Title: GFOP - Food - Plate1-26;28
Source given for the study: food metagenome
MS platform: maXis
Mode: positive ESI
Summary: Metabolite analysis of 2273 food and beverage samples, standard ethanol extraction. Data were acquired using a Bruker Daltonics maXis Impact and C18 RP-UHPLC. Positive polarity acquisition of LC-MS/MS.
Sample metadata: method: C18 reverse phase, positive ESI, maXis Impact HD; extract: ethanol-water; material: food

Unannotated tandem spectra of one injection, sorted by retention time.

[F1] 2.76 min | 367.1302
145.0291: 1.000
130.0475: 0.497
274.0716: 0.244
73.0097: 0.161
94.0635: 0.107
120.0801: 0.095
206.0807: 0.088
186.0197: 0.081
232.0257: 0.070
99.0256: 0.063
146.0304: 0.040
113.0221: 0.032
142.0486: 0.031
131.0504: 0.029
246.0762: 0.027
74.0119: 0.023
188.0344: 0.022
207.0825: 0.022
228.0640: 0.021
152.0700: 0.020
114.0533: 0.020
147.0269: 0.017
136.0743: 0.015
156.0615: 0.014
95.0656: 0.014
232.0893: 0.014
189.0426: 0.014
154.0456: 0.014
230.0836: 0.014

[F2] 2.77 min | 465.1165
145.0288: 1.000
130.0482: 0.982
228.0667: 0.172
162.0571: 0.150
84.0435: 0.133
146.0327: 0.121
240.0451: 0.119
139.0010: 0.089
291.0953: 0.081
129.0132: 0.077
166.0478: 0.077
157.0834: 0.068
194.0431: 0.065
99.0230: 0.057
131.0490: 0.057
177.0312: 0.054
111.0050: 0.052
156.0698: 0.045
116.0502: 0.044

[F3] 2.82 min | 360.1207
154.0833: 1.000
126.0897: 0.352
145.0291: 0.281
130.0474: 0.179
99.0249: 0.158
155.0856: 0.108
116.0522: 0.106
228.0656: 0.081
200.0869: 0.052
232.0915: 0.049
146.0327: 0.048
108.0792: 0.046
274.0709: 0.034

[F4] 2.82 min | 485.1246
208.0572: 1.000
401.0853: 0.486
256.0768: 0.389
306.0446: 0.362
130.0472: 0.356
238.0676: 0.354
360.0407: 0.334
232.0246: 0.314
449.1012: 0.295
200.0507: 0.218
97.0268: 0.214
145.0292: 0.213
192.0641: 0.205
142.0462: 0.177
228.0857: 0.170
194.0802: 0.167
209.0610: 0.167
408.0625: 0.164
176.0687: 0.163
265.0031: 0.161
151.9800: 0.151
162.0521: 0.151
194.0278: 0.151
295.0885: 0.140
114.0517: 0.137
210.0723: 0.135
226.0687: 0.124
450.1007: 0.120
402.0851: 0.111
186.0209: 0.109
372.0866: 0.105
431.0913: 0.102
73.0097: 0.100
260.0391: 0.096
212.0872: 0.092
343.1093: 0.090

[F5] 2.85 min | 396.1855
190.1194: 1.000
136.0724: 0.549
114.1002: 0.295
232.1403: 0.194
308.2063: 0.176
156.0633: 0.158
175.1172: 0.144
191.1236: 0.111
249.1600: 0.096
161.0675: 0.087
130.0473: 0.085
160.0728: 0.077
145.0276: 0.074
162.1242: 0.073
352.1967: 0.067
231.1550: 0.066
137.0770: 0.059
97.0750: 0.059
70.0624: 0.056
234.1112: 0.049
121.0634: 0.043
130.0938: 0.042
158.0888: 0.042
309.2106: 0.041
99.0904: 0.040
207.1454: 0.039
150.0581: 0.036
273.1626: 0.035
291.1784: 0.034

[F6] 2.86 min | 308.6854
129.0991: 1.000
84.0794: 0.328
86.0943: 0.269
197.1627: 0.178
157.1297: 0.127
214.1879: 0.079
234.0226: 0.072
242.1869: 0.072
130.1041: 0.066
202.0510: 0.057
158.0606: 0.053
224.1725: 0.050
152.1479: 0.049
120.0783: 0.043
155.0741: 0.042
191.0651: 0.042
225.1547: 0.040
197.1388: 0.039
175.1227: 0.038
114.0983: 0.038
188.0345: 0.037
234.1191: 0.037

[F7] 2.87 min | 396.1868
190.1203: 1.000
136.0733: 0.406
156.0639: 0.260
114.1011: 0.259
232.1399: 0.172
175.1164: 0.152
308.2062: 0.126
161.0677: 0.112
191.1246: 0.082
249.1658: 0.073
162.1268: 0.068
97.0733: 0.065
128.0667: 0.064
178.0822: 0.062
137.0760: 0.048
233.1422: 0.048
352.1903: 0.045
114.0527: 0.044
121.0625: 0.042
116.0684: 0.041
160.0714: 0.040
84.0422: 0.040
200.0515: 0.038
130.0485: 0.035
145.0290: 0.033
129.1016: 0.033
215.1161: 0.032
157.0657: 0.032
273.1745: 0.032
142.0493: 0.031
207.1493: 0.029
162.0721: 0.029
219.0824: 0.028
380.1250: 0.027
112.0848: 0.027
291.1811: 0.027

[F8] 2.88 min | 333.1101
130.0460: 1.000
145.0300: 0.404
84.0427: 0.158
228.0654: 0.093
149.0606: 0.080
73.0093: 0.068
131.0502: 0.060
140.0693: 0.058
156.0578: 0.057
122.0586: 0.054

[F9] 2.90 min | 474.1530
145.0290: 1.000
474.1527: 0.955
313.1003: 0.803
201.0854: 0.454
295.0912: 0.339
274.0715: 0.231
183.0743: 0.216
331.1092: 0.203
130.0455: 0.163
171.0729: 0.158
314.1015: 0.131
267.0936: 0.120
174.0586: 0.119
154.0462: 0.114
146.0346: 0.090
249.0851: 0.084
142.0468: 0.081
222.0907: 0.080
172.0584: 0.074
388.1138: 0.074
155.0774: 0.069
202.0827: 0.069
456.1454: 0.067
296.0920: 0.064
400.1224: 0.064
239.0971: 0.063
228.0657: 0.058
332.1144: 0.057
140.0693: 0.056
188.0332: 0.053
137.0706: 0.052
143.0483: 0.047
303.0946: 0.044
156.0630: 0.042
271.0927: 0.041
125.0688: 0.041

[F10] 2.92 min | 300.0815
121.0740: 1.000
149.0919: 0.373
195.0982: 0.309
148.0849: 0.206
122.0764: 0.093
194.0900: 0.050
102.9654: 0.050
119.0583: 0.042
150.0925: 0.031
133.0723: 0.030
132.0676: 0.028
196.1025: 0.021
94.0629: 0.021
182.0711: 0.015
120.0653: 0.014
110.0692: 0.013
105.0495: 0.012
123.0747: 0.010
107.0714: 0.010
111.0278: 0.010

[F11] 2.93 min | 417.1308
145.0286: 1.000
130.0468: 0.344
121.0622: 0.306
162.0563: 0.277
149.0552: 0.220
99.0242: 0.162
153.0359: 0.160
93.0682: 0.154
84.0428: 0.138
288.0889: 0.138
174.0570: 0.134
146.0337: 0.132
131.0438: 0.096
81.0318: 0.093
167.0671: 0.086
170.0770: 0.086
228.0674: 0.086
125.0380: 0.081
271.0690: 0.078
154.0367: 0.077
232.0960: 0.075
163.0605: 0.073
127.0375: 0.070
291.0948: 0.069
119.0461: 0.068
166.0819: 0.067
199.0431: 0.067
274.0704: 0.065
164.0651: 0.064
255.1020: 0.059
165.1008: 0.056
269.0953: 0.055
188.0389: 0.053

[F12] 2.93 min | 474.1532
145.0289: 1.000
474.1518: 0.701
313.1021: 0.700
201.0829: 0.383
331.1127: 0.338
274.0733: 0.325
295.0934: 0.284
130.0464: 0.219
183.0741: 0.209
171.0719: 0.135
174.0553: 0.135
147.0240: 0.111
314.1063: 0.107
228.0700: 0.103
172.0558: 0.080
154.0481: 0.078
271.0934: 0.071
296.0928: 0.070
142.0457: 0.069
267.0948: 0.069
278.1049: 0.065
84.0423: 0.058
140.0684: 0.054
336.1147: 0.052
400.1357: 0.050

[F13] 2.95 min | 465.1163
145.0292: 1.000
194.0422: 0.677
212.0524: 0.412
130.0475: 0.310
228.0672: 0.211
240.0471: 0.180
222.0368: 0.139
166.0470: 0.085
84.0428: 0.083
146.0310: 0.077
258.0580: 0.071
162.0559: 0.069
195.0459: 0.065
226.0349: 0.064
152.0318: 0.064
156.0280: 0.062
174.0374: 0.056
99.0249: 0.055
184.0565: 0.052
180.0269: 0.049
286.0508: 0.044
73.0105: 0.043
138.0151: 0.041
156.0622: 0.040
176.0285: 0.039
229.0717: 0.037
182.0597: 0.034
147.0242: 0.033
129.0151: 0.032
134.0936: 0.031
223.0402: 0.028
102.0532: 0.027
241.0515: 0.027
213.0562: 0.026
198.0365: 0.026
230.0616: 0.025

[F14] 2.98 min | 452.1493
120.0783: 1.000
118.0664: 0.229
130.0482: 0.168
145.0285: 0.166
129.0354: 0.154
116.0506: 0.143
284.0802: 0.126
235.1055: 0.107
249.1214: 0.105
216.0660: 0.105
153.0554: 0.099
277.1175: 0.099
199.0694: 0.091
121.0808: 0.083
161.0800: 0.080
413.1203: 0.071
186.0874: 0.065
127.0192: 0.055
84.0432: 0.054
99.0238: 0.053
265.0385: 0.052
275.1052: 0.049
351.1430: 0.045
222.0947: 0.043
178.0486: 0.039
278.1194: 0.035
364.1504: 0.035
214.0529: 0.034
162.0563: 0.033
411.1082: 0.031
103.0520: 0.031
181.0587: 0.030
306.0767: 0.030
204.0975: 0.029
119.0692: 0.029
362.1378: 0.028

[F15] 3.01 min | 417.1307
145.0293: 1.000
164.0675: 0.996
166.0831: 0.436
210.0737: 0.368
109.0261: 0.278
130.0468: 0.226
192.0624: 0.217
136.0728: 0.209
188.0349: 0.161
162.0560: 0.145
142.0432: 0.141
126.0521: 0.127
165.0719: 0.126
120.0777: 0.122
228.0662: 0.113
142.0322: 0.112
182.0781: 0.109
288.0894: 0.109
238.0679: 0.108
353.1116: 0.101
174.0561: 0.098
224.0707: 0.096
73.0102: 0.093
99.0239: 0.089
274.0728: 0.086
128.0695: 0.086
84.0426: 0.085
121.0635: 0.083
177.0478: 0.080
212.0900: 0.078
167.0689: 0.077
194.0809: 0.077
146.0341: 0.072
111.0406: 0.070
211.0734: 0.070
371.1246: 0.062

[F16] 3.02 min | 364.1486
120.0783: 1.000
130.0481: 0.117
201.0562: 0.100
121.0836: 0.092
178.0805: 0.081
186.0906: 0.075
103.0529: 0.070
114.0998: 0.064
232.0917: 0.064
145.0299: 0.063
144.0639: 0.061
154.0847: 0.058
190.0852: 0.053
245.1331: 0.049

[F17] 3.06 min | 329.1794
136.1095: 1.000
104.1044: 0.619
182.1500: 0.540
114.1002: 0.519
110.0932: 0.374
138.1251: 0.270
168.0997: 0.151
97.0738: 0.137
108.0789: 0.121
224.1699: 0.105
120.0782: 0.102
178.1361: 0.087
145.0288: 0.082
136.0689: 0.081
137.1123: 0.080
151.0825: 0.066
154.0806: 0.063
162.0875: 0.058
72.0784: 0.054
183.1587: 0.053
70.0645: 0.050
180.0964: 0.050
195.1519: 0.050

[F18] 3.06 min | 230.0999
113.0208: 1.000
138.0520: 0.980
85.0265: 0.150
110.0562: 0.077
141.0510: 0.047
114.0252: 0.043
139.0546: 0.038
184.1116: 0.035
94.0254: 0.028
84.0443: 0.026
112.0369: 0.021
120.0757: 0.018
111.0410: 0.017
131.0751: 0.017

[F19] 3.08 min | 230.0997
113.0206: 1.000
138.0528: 0.847
85.0272: 0.183
114.0252: 0.051
159.0919: 0.031
163.1197: 0.029
110.0596: 0.029
145.0275: 0.029
164.0669: 0.024
184.0929: 0.024
184.1157: 0.024
153.0635: 0.023
139.0583: 0.023
167.0769: 0.022
183.0900: 0.022
131.0276: 0.022
131.0582: 0.021
158.0943: 0.021

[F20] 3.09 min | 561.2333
561.2324: 1.000
175.1167: 0.280
447.2008: 0.217
145.0298: 0.216
228.0674: 0.187
271.1378: 0.164
418.1932: 0.136
289.1480: 0.113
400.1822: 0.109
286.1489: 0.099
162.0565: 0.074
211.1035: 0.069
212.0891: 0.067
291.0977: 0.060
128.0803: 0.059
112.0844: 0.059
254.1112: 0.053
158.0900: 0.048
448.2014: 0.046
229.0698: 0.040
226.1160: 0.038
116.0684: 0.036
272.1400: 0.036
152.0672: 0.036
182.0602: 0.035
387.1167: 0.034
227.1020: 0.029
176.1197: 0.028
304.1612: 0.028
146.0896: 0.027
114.0522: 0.027
115.0839: 0.027
401.1888: 0.026
487.2128: 0.026
419.1967: 0.025
270.1544: 0.025

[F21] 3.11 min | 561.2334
561.2328: 1.000
175.1162: 0.286
145.0292: 0.219
228.0665: 0.202
271.1375: 0.167
289.1479: 0.155
418.1921: 0.117
400.1802: 0.100
211.1051: 0.077
254.1113: 0.075
112.0846: 0.065
152.0674: 0.061
291.0984: 0.054
372.1855: 0.053
140.0790: 0.047
212.0892: 0.042
158.0898: 0.040
162.0554: 0.039
387.1191: 0.035
114.0523: 0.034
236.1001: 0.028
115.0841: 0.027
198.0744: 0.027
229.0678: 0.027
180.0631: 0.027
226.1155: 0.026
419.1953: 0.026
176.1197: 0.025
290.1514: 0.024
132.0627: 0.023
272.1411: 0.023
401.1842: 0.022
243.1424: 0.020
116.0682: 0.019
114.1001: 0.018
270.1537: 0.017

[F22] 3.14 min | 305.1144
159.0450: 1.000
84.0431: 0.380
99.0237: 0.245
130.0476: 0.141
73.0093: 0.115
116.0509: 0.091
176.0718: 0.088
160.0422: 0.087
161.0404: 0.048
117.0350: 0.047
102.0530: 0.039
182.0600: 0.035
86.9898: 0.032
145.0285: 0.030
101.0038: 0.028
119.0126: 0.025
84.0794: 0.022
87.0435: 0.022
114.0360: 0.021
125.0648: 0.019
142.0302: 0.019
127.0188: 0.018
168.0647: 0.017
146.0246: 0.017
85.0461: 0.015
171.0645: 0.015
106.0654: 0.015
185.0916: 0.014
170.0787: 0.014
100.0254: 0.014
74.0103: 0.013
156.0025: 0.013
231.0835: 0.013
101.0232: 0.012
104.9802: 0.012
148.0730: 0.012

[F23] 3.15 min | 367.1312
145.0291: 1.000
130.0472: 0.364
274.0710: 0.196
154.0831: 0.107
206.0789: 0.073
99.0243: 0.071
146.0322: 0.068
73.0093: 0.066
126.0890: 0.066
120.0789: 0.061
94.0628: 0.057
232.0927: 0.055
147.0252: 0.054
131.0467: 0.029
224.0877: 0.022
116.0504: 0.020
275.0776: 0.019
228.0646: 0.018
278.1003: 0.017
84.0425: 0.016
186.0860: 0.015
367.1304: 0.014
103.0181: 0.014
156.0616: 0.013
164.0634: 0.012
102.0516: 0.012
85.0265: 0.011
127.0170: 0.011
103.0514: 0.010
182.0606: 0.010

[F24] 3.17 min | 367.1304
145.0291: 1.000
130.0471: 0.415
274.0707: 0.113
99.0241: 0.084
73.0097: 0.072
94.0629: 0.063
154.0842: 0.061
146.0300: 0.056
206.0785: 0.056
120.0789: 0.056
147.0260: 0.045
116.0509: 0.021
182.0628: 0.020
131.0497: 0.020
126.0902: 0.020
84.0437: 0.018
156.0637: 0.015
278.1012: 0.014
103.0205: 0.013
228.0658: 0.013
188.0374: 0.012
142.0283: 0.012
102.0552: 0.012
175.1154: 0.011
275.0764: 0.011
85.0276: 0.011
113.0195: 0.011
232.0939: 0.010

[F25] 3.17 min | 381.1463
145.0289: 1.000
130.0473: 0.413
108.0790: 0.243
274.0719: 0.206
220.0942: 0.145
73.0096: 0.118
146.0325: 0.081
99.0251: 0.076
134.0929: 0.048
186.0197: 0.047
131.0499: 0.043
381.1444: 0.041
188.0360: 0.041
232.0259: 0.041
221.0951: 0.027
109.0810: 0.026
142.0303: 0.024
147.0266: 0.024
142.0469: 0.022
238.1056: 0.021
228.0694: 0.020
102.0527: 0.019
178.0816: 0.018
275.0782: 0.018
148.0727: 0.018
246.0704: 0.016
155.0771: 0.014
144.0767: 0.013
140.0696: 0.013
158.0920: 0.012
276.0671: 0.012
84.0794: 0.012
289.1272: 0.012
156.0652: 0.012
85.0308: 0.011
142.0822: 0.011

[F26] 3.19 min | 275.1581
100.1102: 1.000
84.0429: 0.542
212.1254: 0.303
130.0476: 0.151
146.1145: 0.139
184.1307: 0.127
142.0468: 0.098
258.1309: 0.074
166.1210: 0.058
101.1137: 0.049
102.0528: 0.033
138.1249: 0.032
83.0836: 0.026
213.1286: 0.026
165.1363: 0.019
85.0275: 0.018
85.0456: 0.016
114.0534: 0.015
211.1394: 0.014
185.1334: 0.010

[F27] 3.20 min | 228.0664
94.0636: 1.000
126.0520: 0.942
140.0681: 0.809
145.0292: 0.589
73.0099: 0.523
122.0574: 0.429
156.0635: 0.238
112.0369: 0.234
189.0416: 0.200
96.0803: 0.135
128.0680: 0.128
141.0748: 0.123
108.0435: 0.114
68.0483: 0.104
67.0527: 0.097
138.0522: 0.096
80.0479: 0.071
99.0229: 0.060
96.0403: 0.056
58.9954: 0.053
82.0617: 0.048
93.0545: 0.047
127.0549: 0.044
69.0318: 0.040
115.0056: 0.040
147.0223: 0.039
98.0567: 0.037
136.0748: 0.037
110.0682: 0.036

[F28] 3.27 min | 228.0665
145.0287: 1.000
73.0095: 0.810
156.0633: 0.403
99.0234: 0.159
128.0673: 0.134
86.9858: 0.081
138.0524: 0.078
181.0726: 0.074
146.0345: 0.068
58.9963: 0.067
163.0439: 0.067
140.0015: 0.054
127.0295: 0.052
182.0669: 0.052
113.0251: 0.051
108.0783: 0.049

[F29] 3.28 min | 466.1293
191.0173: 1.000
148.9698: 0.304
149.9775: 0.289
145.0291: 0.193
130.0480: 0.125
192.0201: 0.110
194.0422: 0.107
212.0527: 0.083
193.0133: 0.075
391.0964: 0.066
104.9802: 0.060
186.0912: 0.047
277.0283: 0.047
222.0356: 0.037
150.9664: 0.037
84.0423: 0.033
120.0781: 0.031
240.0481: 0.031
142.0280: 0.029
166.0848: 0.028
229.0613: 0.028
141.0330: 0.027
228.0666: 0.027
307.1264: 0.025
129.0639: 0.025
151.9737: 0.022
337.0857: 0.022
245.0576: 0.020
162.0551: 0.020
145.0556: 0.019
274.0732: 0.017
182.0619: 0.016
116.0516: 0.016
244.0455: 0.015
156.0253: 0.015
232.0968: 0.015

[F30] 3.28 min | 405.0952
145.0291: 1.000
119.0135: 0.231
130.0463: 0.145
228.0652: 0.109
156.0639: 0.105
162.0552: 0.102
84.0425: 0.101
152.0678: 0.092
146.0330: 0.091
182.0612: 0.068
291.1022: 0.063
147.0251: 0.058
114.0525: 0.057
245.0891: 0.057
180.0633: 0.053
73.0092: 0.046
402.1782: 0.044
175.1152: 0.042
134.0579: 0.040
224.0514: 0.039
384.1707: 0.037
178.0467: 0.036
133.0734: 0.034
116.0491: 0.029
150.0531: 0.026
158.0899: 0.025
86.0590: 0.024
274.0724: 0.023
97.0267: 0.022
120.0170: 0.021
99.0225: 0.021
136.0403: 0.020
102.0543: 0.020
210.0571: 0.020
196.0617: 0.018
232.0970: 0.018
